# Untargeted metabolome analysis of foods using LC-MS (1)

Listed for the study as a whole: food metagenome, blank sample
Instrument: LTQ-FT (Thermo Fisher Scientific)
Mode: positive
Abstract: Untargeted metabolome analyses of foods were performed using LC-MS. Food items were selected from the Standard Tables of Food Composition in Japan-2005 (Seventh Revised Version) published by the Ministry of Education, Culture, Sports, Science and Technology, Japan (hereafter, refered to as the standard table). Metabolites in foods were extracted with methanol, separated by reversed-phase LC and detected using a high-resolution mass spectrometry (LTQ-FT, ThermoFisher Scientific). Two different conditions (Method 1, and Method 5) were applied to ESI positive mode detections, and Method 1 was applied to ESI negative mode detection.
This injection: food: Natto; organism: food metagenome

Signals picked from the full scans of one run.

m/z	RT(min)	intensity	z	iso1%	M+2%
275.171	9.97	3.9e5	1	13	-
275.171	10.07	4.8e5	1	17	-
633.270	10.09	2.1e5	1	34	-
531.288	10.16	2.7e5	1	27	-
276.155	10.18	2.1e5	1	13	-
404.213	10.23	2.0e5	1	20	-
664.361	10.26	2.0e5	1	32	-
536.303	10.34	3.3e5	1	22	-
665.346	10.36	2.6e5	-	-	-
779.388	10.36	2.6e5	1	29	-
303.177	10.47	2.5e5	-	-	-
303.177	10.56	2.6e5	1	20	-
822.299	10.88	2.1e5	1	32	13
867.238	10.90	3.1e5	1	30	-
789.147	10.98	2.2e5	1	28	15
736.158	11.05	2.9e5	1	21	11
660.247	11.05	2.0e5	1	29	-
629.091	11.05	2.0e5	1	25	-
628.098	11.11	3.7e5	-	-	-
1131.265	11.14	6.3e5	1	40	23
1215.228	11.14	4.0e5	1	37	28
543.120	11.17	6.2e5	1	18	-
1183.237	11.17	2.8e5	1	39	-
679.066	11.20	4.7e5	1	19	14
717.022	11.20	2.0e5	1	22	14
557.148	11.27	7.5e5	1	18	6
795.017	11.30	5.4e5	1	25	32
878.979	11.30	2.9e5	1	27	36
962.941	11.30	1.9e5	1	30	37
867.239	11.32	2.7e5	1	29	9
465.041	11.40	2.7e5	1	15	-
549.003	11.40	2.2e5	1	15	16
246.181	11.42	2.2e5	-	-	-
455.116	11.44	4.2e5	1	14	-
246.181	11.46	3.3e5	-	-	-
690.545	11.46	2.1e5	-	-	-
613.819	11.46	1.9e5	-	-	-
313.091	11.49	3.4e5	-	-	-
487.262	11.49	1.9e5	-	-	-
431.261	11.51	3.6e5	1	18	-
